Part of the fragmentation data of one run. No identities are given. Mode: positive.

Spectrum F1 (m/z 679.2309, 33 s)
149.0600 4
151.0390 5
209.0753 6
243.0951 4
288.9391 4
293.0598 4
299.3183 4
326.9287 4
337.1020 61
338.1048 12
339.1014 9
365.1374 100
366.1420 24
367.1383 5
370.9960 6
422.8781 4
449.5011 6
477.9998 4
482.9095 4
560.4730 4
632.6062 5
650.9877 4

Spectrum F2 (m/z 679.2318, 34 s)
215.7504 4
284.0404 6
312.9775 3
337.1046 51
338.1057 18
365.0402 4
365.1354 100
366.1395 22
367.1385 7
383.1372 4
420.7902 4
451.9599 3
507.0092 4
527.5410 7
556.8328 3
581.9688 6
582.5280 4
598.3329 4
638.9447 4
641.7084 4
648.7888 3
659.0164 5

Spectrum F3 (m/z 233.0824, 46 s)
90.9493 45
137.0226 71
143.0021 87
166.9910 71
175.0557 47
178.9756 92
179.0010 63
179.9725 89
180.0097 50
181.0114 47
187.0252 42
192.9677 50
196.1052 100
197.0102 47
197.1118 47
204.0153 50
209.0598 74
215.0264 84
218.0709 79

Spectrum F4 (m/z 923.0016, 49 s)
229.9219 7
232.9213 5
245.9381 7
247.9339 16
248.9158 5
250.9134 7
319.9386 6
320.9179 7
321.9283 21
339.9397 8
341.9367 7
342.9177 5
433.9409 8
453.9478 13
545.9612 10
563.9716 6
565.9600 19
677.9738 46
678.9794 12
789.9893 66
790.9938 9
923.0136 100

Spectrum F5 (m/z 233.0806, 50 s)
88.9507 4
105.0299 15
178.0870 4
179.1062 7
181.0857 5
197.0149 5
206.9852 4
210.0125 8
214.1221 8
215.0227 10
218.0698 10
233.0783 100

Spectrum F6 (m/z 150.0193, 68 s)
103.0247 43
105.0325 100
106.0354 59
122.0182 60
135.1071 51
140.0598 44
144.9711 22

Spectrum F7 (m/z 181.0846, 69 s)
84.9592 8
93.0685 6
105.0346 4
108.0899 5
113.9698 11
114.9643 7
131.9727 13
139.0216 6
141.9588 7
150.0705 9
154.9967 6
157.9719 4
158.9758 5
159.9670 12
161.9716 6
163.0828 5
164.0456 6
181.0824 100

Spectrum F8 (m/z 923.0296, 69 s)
229.9222 8
245.9366 8
246.9223 7
247.9334 25
250.9117 10
268.9232 6
319.9326 8
321.9265 18
339.9391 11
431.9404 7
433.9414 10
453.9478 17
454.9330 8
543.9624 7
545.9554 17
565.9614 29
566.9639 15
657.9734 12
677.9797 75
678.9712 9
789.9910 100
790.9951 15

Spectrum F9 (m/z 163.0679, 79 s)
105.0357 100
106.0383 20
115.0546 28
129.0315 33
129.9686 29
137.0575 25
140.0085 23
143.0359 34
149.0424 32
151.9556 16

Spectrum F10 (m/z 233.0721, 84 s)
105.0344 93
142.9995 24
178.9957 24
181.0291 21
186.9870 21
195.1247 32
197.0116 19
209.0644 100
209.2036 20
209.9791 18
210.9222 30
215.0236 59
217.0256 19

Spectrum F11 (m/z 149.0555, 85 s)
95.0504 3
105.0322 12
120.0431 2
121.0644 2
122.0182 2
149.0595 100

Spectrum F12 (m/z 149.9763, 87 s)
80.9929 8
87.0432 11
88.9506 13
105.0335 100
106.0367 12
132.0042 17
135.1061 15
149.9785 81

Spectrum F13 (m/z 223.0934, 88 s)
81.0698 7
105.0327 7
179.1295 6
181.9030 7
198.9779 8
207.1706 6
216.9712 5
217.9680 8
223.0912 100

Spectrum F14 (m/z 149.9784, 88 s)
80.9926 10
104.9215 5
105.0326 44
106.0372 13
120.9802 6
145.0108 6
149.9758 100

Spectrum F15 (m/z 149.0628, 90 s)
105.0338 20
122.0190 4
134.0896 2
135.0997 2
149.0590 100

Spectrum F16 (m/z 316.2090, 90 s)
77.0403 1
105.0341 11
115.0407 1
149.0590 100
149.1021 1
150.0614 12
175.1899 1
185.9996 1
217.0202 1
289.1072 1
294.0071 1
303.1684 1

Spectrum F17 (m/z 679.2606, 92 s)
188.9808 4
291.0865 5
298.3494 4
305.2411 4
324.0614 4
337.1015 58
338.1111 16
365.1357 100
366.1395 29
367.1366 4
367.8635 4
388.6562 4
404.0817 4
406.9710 4
436.9176 4
459.8170 4
469.0835 6
482.3913 5
580.0389 4
584.8069 4
591.1372 4
616.9123 4

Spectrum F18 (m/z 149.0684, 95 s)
105.0342 100
122.0347 6

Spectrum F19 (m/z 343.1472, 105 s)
84.9603 3
105.0308 22
123.0365 3
163.0377 6
163.0749 100
164.0801 16
165.0810 4
175.0698 3
183.0995 4
186.9914 5
189.0588 4
208.1410 3
218.0281 3
218.0418 4
245.9982 3
258.8706 4
284.8880 3
303.2784 4
306.3566 4
312.9873 4
321.0971 3
341.1176 4

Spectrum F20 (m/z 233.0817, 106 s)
105.0322 100
109.0906 47
141.0795 44
179.9641 47
188.1165 51
192.9939 93
207.0554 37
209.0335 67
218.0716 44

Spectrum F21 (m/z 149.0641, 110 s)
105.0334 100
121.0857 18
137.0349 10

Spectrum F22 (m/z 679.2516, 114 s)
281.0041 6
316.1492 8
316.9245 6
337.1050 83
338.0995 13
359.0883 7
365.1347 100
366.1367 38
367.1484 6
368.1436 5
407.9370 7
415.3139 6
451.0597 6
463.1163 7
470.3165 6
492.5174 6
556.9547 5
559.2778 7
589.5092 7
651.0439 6
654.1401 6
673.8892 6

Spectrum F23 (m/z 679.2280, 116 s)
183.0321 4
197.1207 4
219.1039 3
230.9777 4
245.9976 5
279.9274 3
309.9875 4
337.1053 50
338.1082 12
365.1347 100
366.1363 27
367.9584 5
368.1249 3
412.1243 4
419.1239 3
455.9590 4
472.0067 4
548.0308 4
559.5981 4
587.1193 5
606.0525 5
622.5138 5

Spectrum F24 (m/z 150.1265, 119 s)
104.0089 4
105.0316 25
106.0371 11
118.0726 6
122.0927 6
123.0800 4
126.0423 7
126.9942 6
127.0448 5
130.0421 6
132.0055 3
135.1020 3
150.1272 100

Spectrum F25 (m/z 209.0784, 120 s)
87.0486 9
98.9824 4
127.0583 5
132.0937 6
138.9634 5
143.9974 6
145.0250 6
149.0595 21
151.1161 6
168.1119 4
184.1299 13
184.9585 6
186.0288 6
190.9615 6
193.1289 7
209.0760 100

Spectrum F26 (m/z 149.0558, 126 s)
105.0335 16
131.9471 1
135.1005 2
149.0587 100

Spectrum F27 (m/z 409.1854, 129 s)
133.0258 6
150.0669 9
170.9573 8
215.0218 5
233.0671 7
246.9122 6
254.0772 4
263.1217 4
280.9862 5
283.0219 4
288.9358 5
289.8465 7
296.8578 7
304.0972 5
308.0335 6
357.0482 5
360.8986 6
373.1401 11
375.0848 8
391.1905 34
407.1549 5
409.1832 100

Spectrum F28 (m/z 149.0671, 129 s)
95.0894 13
96.0526 19
99.0809 12
105.0326 100
135.1037 14

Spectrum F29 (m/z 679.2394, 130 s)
234.9855 5
251.0760 5
278.9962 5
337.1035 54
338.1057 6
341.9612 5
342.0771 5
365.0908 9
365.1356 100
366.1373 40
367.1431 11
432.0762 6
475.0399 6
499.2971 5
516.8425 5
522.8288 5
523.2895 5
558.9229 5
567.5021 5
586.0003 8
627.0056 5
655.2125 6

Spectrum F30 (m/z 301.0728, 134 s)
155.0767 11
163.0288 8
167.0224 7
182.0577 13
193.0900 8
205.0788 5
211.0567 10
227.0923 6
229.2007 8
234.0877 6
242.0590 7
243.0729 6
249.0689 6
253.0501 9
255.1128 7
256.2448 7
258.2592 7
283.0207 8
290.0905 11
295.1363 8
299.1487 14
301.0713 100

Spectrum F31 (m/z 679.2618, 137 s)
181.0477 4
227.0344 4
253.0905 3
261.9912 3
312.9420 3
331.0719 3
337.1046 62
338.1096 6
349.1194 4
358.0100 3
364.8986 3
365.1330 100
365.7112 3
366.1412 17
367.1565 4
384.9939 4
387.0337 3
425.0611 4
528.7222 3
631.0673 5
648.6860 4
660.5615 3

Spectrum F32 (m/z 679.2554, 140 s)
105.0314 6
168.0592 5
212.0995 6
257.2412 6
324.0007 5
327.1393 6
337.0571 6
337.1063 63
338.1100 22
345.0085 6
365.1328 100
366.1368 21
367.1400 6
372.2112 5
410.9320 7
445.8925 6
475.1610 6
479.0206 5
510.3448 5
519.0856 6
597.8419 5
621.1383 6

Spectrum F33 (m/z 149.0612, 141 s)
105.0329 24
106.0723 2
127.0250 3
135.1031 2
149.0588 100

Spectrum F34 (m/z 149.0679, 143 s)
95.8708 13
105.0328 100
107.0533 8
125.8539 11
127.0461 14
134.1060 20
135.1025 14

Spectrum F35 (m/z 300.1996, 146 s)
110.1030 14
115.0361 15
123.1148 20
125.0926 8
127.1160 13
145.0555 10
168.1304 9
193.1382 100
202.1015 16
206.1485 23
207.0983 9
216.1200 20
218.1619 10
229.9779 10
242.0657 9
244.0136 9
257.2444 15
265.2431 9
269.0686 9
285.1263 10
298.2029 9
300.2008 46

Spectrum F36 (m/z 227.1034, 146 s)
81.0777 12
85.0531 8
85.0645 11
90.9758 12
105.0329 13
108.0887 7
123.0790 9
127.0765 8
149.0544 10
151.1105 7
153.0124 14
159.0240 8
161.9709 10
164.0149 10
174.0213 7
177.0477 8
183.0771 9
184.0851 10
205.0557 7
208.1234 7
209.1548 7
227.1039 100

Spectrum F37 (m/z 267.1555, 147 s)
99.0462 7
137.0222 6
139.0527 5
152.0611 4
156.8870 7
163.0077 6
178.0251 8
182.1545 7
198.0421 4
215.1300 7
216.0262 5
227.0528 8
230.2677 10
232.8632 4
233.0323 6
235.7290 5
236.9964 7
241.0723 10
249.0900 5
249.1439 6
250.1522 5
267.1533 100

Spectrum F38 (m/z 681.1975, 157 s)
212.0169 5
249.0571 4
273.0328 3
315.8184 4
323.1205 3
337.1040 35
338.1061 10
339.1422 5
365.0692 4
365.1355 100
366.1415 26
367.1541 5
370.0306 3
371.2081 3
481.1422 4
518.7922 4
525.9366 3
541.6923 3
560.0244 3
567.7477 3
635.6937 5
681.2056 22

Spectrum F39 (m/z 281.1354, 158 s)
97.1003 5
105.0302 6
107.0848 5
145.0979 7
146.0317 5
147.1142 6
165.0790 5
175.0802 4
192.2210 6
193.0043 4
195.1131 4
195.9314 4
206.0567 5
207.0628 5
211.9328 5
219.0686 6
224.1292 6
240.0430 7
254.8848 6
265.1571 8
274.1072 5
281.1357 100

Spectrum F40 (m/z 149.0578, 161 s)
90.9772 2
105.0332 20
106.0350 2
107.0674 2
120.0783 2
124.9895 3
130.0479 2
135.1031 2
149.0590 100

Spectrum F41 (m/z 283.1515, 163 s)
80.0233 8
122.0941 10
123.0419 58
125.1014 8
137.0575 8
141.1400 14
168.0723 10
175.0738 10
179.0726 8
181.0480 39
183.0719 8
215.0206 9
225.1106 9
230.0060 7
245.0301 7
257.1060 7
259.0886 15
260.1399 13
271.0750 9
279.0640 19
281.1353 20
283.1540 100

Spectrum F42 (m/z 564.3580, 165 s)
89.0629 27
133.0873 53
159.0815 14
171.0822 12
177.1105 14
224.1293 14
247.0815 14
249.1123 65
280.1597 13
283.1740 14
307.1559 17
337.1004 43
338.1135 12
427.1711 16
434.1444 14
450.0522 13
465.1453 12
505.1266 14
507.4955 14
547.3399 100
548.3580 12
564.3535 68

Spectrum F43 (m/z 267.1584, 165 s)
85.1012 2
101.0581 1
119.0475 2
127.0763 1
133.0988 1
136.8244 2
142.0645 1
159.0826 2
185.1121 1
187.0666 1
203.0569 1
207.1058 1
208.1064 1
219.1037 1
231.0124 1
237.1030 1
249.1113 24
249.1456 4
250.1122 5
265.1064 2
265.1420 5
267.1557 100

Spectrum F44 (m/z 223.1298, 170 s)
93.0700 5
95.0830 5
105.0338 3
160.0746 4
165.0991 9
167.0671 4
172.9571 6
176.9809 5
191.1211 6
197.0118 10
205.1020 4
217.0983 6
223.1278 100

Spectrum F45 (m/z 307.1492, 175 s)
105.0314 18
127.0740 8
163.1111 7
173.1033 12
176.0348 14
207.0448 10
216.0304 8
243.0625 18
244.0742 12
245.7737 10
247.0778 8
257.0921 6
260.1261 8
265.1455 10
267.0549 14
277.0075 8
284.1095 12
285.1120 8
304.1607 16
304.7183 13
305.1352 21
307.1520 100

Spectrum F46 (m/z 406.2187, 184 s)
89.0602 4
100.0480 5
133.0833 9
166.0863 12
177.1112 7
178.1134 4
179.1059 4
181.0901 4
188.1050 5
210.1160 7
216.0730 5
245.1368 4
248.0523 6
298.1675 5
303.1203 4
325.0527 4
328.9372 5
334.1289 5
353.1456 7
362.1842 6
404.6766 6
406.2163 100

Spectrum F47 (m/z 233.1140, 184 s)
105.0342 17
145.0828 9
163.0661 11
193.0482 12
195.0703 19
197.0186 7
209.0706 30
214.1165 9
215.0234 14
216.8578 7
231.0988 11
233.1168 100

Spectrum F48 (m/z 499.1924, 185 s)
107.0491 5
133.0868 3
145.0587 3
170.9947 2
172.0868 2
181.0588 4
185.0399 3
230.0804 4
237.0267 3
274.9270 3
277.9813 4
282.3289 2
324.0030 3
338.1007 3
363.9487 3
378.9582 3
399.9810 3
496.1962 10
496.6943 3
497.1824 6
497.2392 3
499.1945 100

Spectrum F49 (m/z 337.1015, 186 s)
83.0468 1
105.0341 3
106.0391 1
125.0759 1
149.0603 2
179.0024 2
188.9212 1
196.9871 1
215.0230 2
230.0728 11
231.0696 2
257.0708 1
267.0563 2
285.0066 1
285.0349 1
285.0626 3
295.0456 1
302.6980 1
306.7243 1
335.1517 1
335.1882 2
337.1039 100

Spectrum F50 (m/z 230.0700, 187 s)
77.0389 3
95.0496 2
102.8746 1
105.0334 45
106.0353 4
117.0023 1
119.0028 2
145.0160 3
149.0601 18
150.0636 12
160.9902 5
163.0280 5
179.0031 10
181.0401 4
197.0119 17
198.0136 1
207.0516 4
212.0994 3
215.0221 40
216.0249 3
225.0638 5
230.0702 100

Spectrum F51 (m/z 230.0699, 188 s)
77.0382 2
95.0469 2
105.0334 45
106.0363 5
145.0143 1
149.0602 12
150.0616 15
160.9900 4
163.0268 6
164.0310 1
179.0001 7
181.0405 6
197.0125 19
198.0146 2
207.0526 5
212.0966 3
214.9862 1
215.0229 32
216.0295 3
225.0639 7
226.0668 1
230.0695 100

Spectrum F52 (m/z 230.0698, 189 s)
77.0382 5
95.0479 5
105.0337 95
106.0377 13
145.0178 4
149.0584 42
150.0658 20
160.9926 9
163.0225 7
173.0496 4
179.0018 15
181.0359 10
197.0112 22
198.0136 5
203.0742 5
207.0541 10
211.0931 6
212.1033 6
215.0218 51
216.0266 9
225.0629 8
230.0703 100

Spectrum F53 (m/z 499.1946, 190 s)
122.0986 2
125.0578 7
127.0363 4
131.0685 2
142.0614 2
145.0457 2
151.0389 100
152.0410 7
153.0548 15
154.0587 3
169.0484 13
170.0536 6
185.0812 27
186.0843 8
197.0771 2
233.0740 3
289.1382 5
295.0729 8
313.0848 12
314.0984 4
497.1749 4
499.1984 51

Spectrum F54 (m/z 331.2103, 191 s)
77.0410 3
105.0348 8
115.0386 3
149.0587 78
150.0618 5
177.0907 3
179.0020 3
186.0720 3
195.0171 2
230.0713 4
234.9950 4
243.0555 3
243.9276 2
256.9405 3
297.2019 2
305.0339 3
312.0737 2
325.0744 3
329.1446 3
329.1881 10
329.2934 5
331.2087 100

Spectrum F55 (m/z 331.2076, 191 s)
105.0326 6
115.0750 2
124.0389 2
125.0198 2
149.0599 79
150.0619 5
151.0947 2
155.0668 2
169.0158 2
169.0827 2
178.9073 3
180.0232 2
191.1724 2
218.8742 2
229.0838 2
230.0769 3
287.0753 3
287.1245 3
295.1527 2
315.1166 2
329.1927 13
331.2083 100

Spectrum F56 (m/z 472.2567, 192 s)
89.0579 4
109.0575 4
125.0912 4
133.0837 9
144.0786 5
151.0413 4
188.0987 6
210.1168 9
211.1663 5
232.1291 6
233.0762 16
247.0176 4
251.0790 4
262.1116 5
264.1316 4
285.0294 4
309.9011 4
325.1013 4
469.2545 11
469.7410 9
470.2488 7
472.2564 100

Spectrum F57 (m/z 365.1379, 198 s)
79.0529 1
99.0443 1
149.0229 2
151.0373 1
160.9909 2
167.0705 2
194.0694 2
213.1169 1
232.9725 2
243.0197 2
243.1026 1
251.1280 2
263.1353 2
291.1614 1
294.1362 1
305.1403 1
307.1131 2
318.0286 2
326.8952 1
346.1682 2
363.1828 5
365.1345 100

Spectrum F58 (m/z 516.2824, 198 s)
89.0590 10
133.0849 7
140.9275 4
144.0784 7
166.0901 9
175.1513 6
193.1562 4
211.1440 4
211.1724 9
212.1716 5
221.1462 4
232.1251 12
254.1338 4
277.1036 4
296.0585 4
505.2914 22
505.7979 5
513.2756 9
513.7679 10
514.2739 6
514.3007 6
516.2848 100

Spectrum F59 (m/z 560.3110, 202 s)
89.0612 7
133.0629 3
133.0859 8
144.0772 8
177.1068 4
188.1020 4
276.1513 8
298.1706 3
337.0737 3
337.1106 11
338.1130 4
349.1632 6
358.1395 4
527.3044 6
549.2064 3
549.3142 3
549.8190 8
550.3289 6
557.2916 3
557.8295 19
558.2880 4
560.3083 100

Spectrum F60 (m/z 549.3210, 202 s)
89.0583 5
111.0719 4
131.0025 4
131.0697 5
133.0859 11
166.0919 4
175.0926 4
177.1131 8
188.1028 4
197.0126 4
210.1133 6
221.1387 10
233.0762 16
298.1695 4
337.1044 100
338.1077 18
339.1083 6
487.2542 4
506.3084 4
507.2715 4
538.5027 4
546.2782 4

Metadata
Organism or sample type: Homo sapiens
MS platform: maXis
Material: feces
Data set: Danone fermentation study
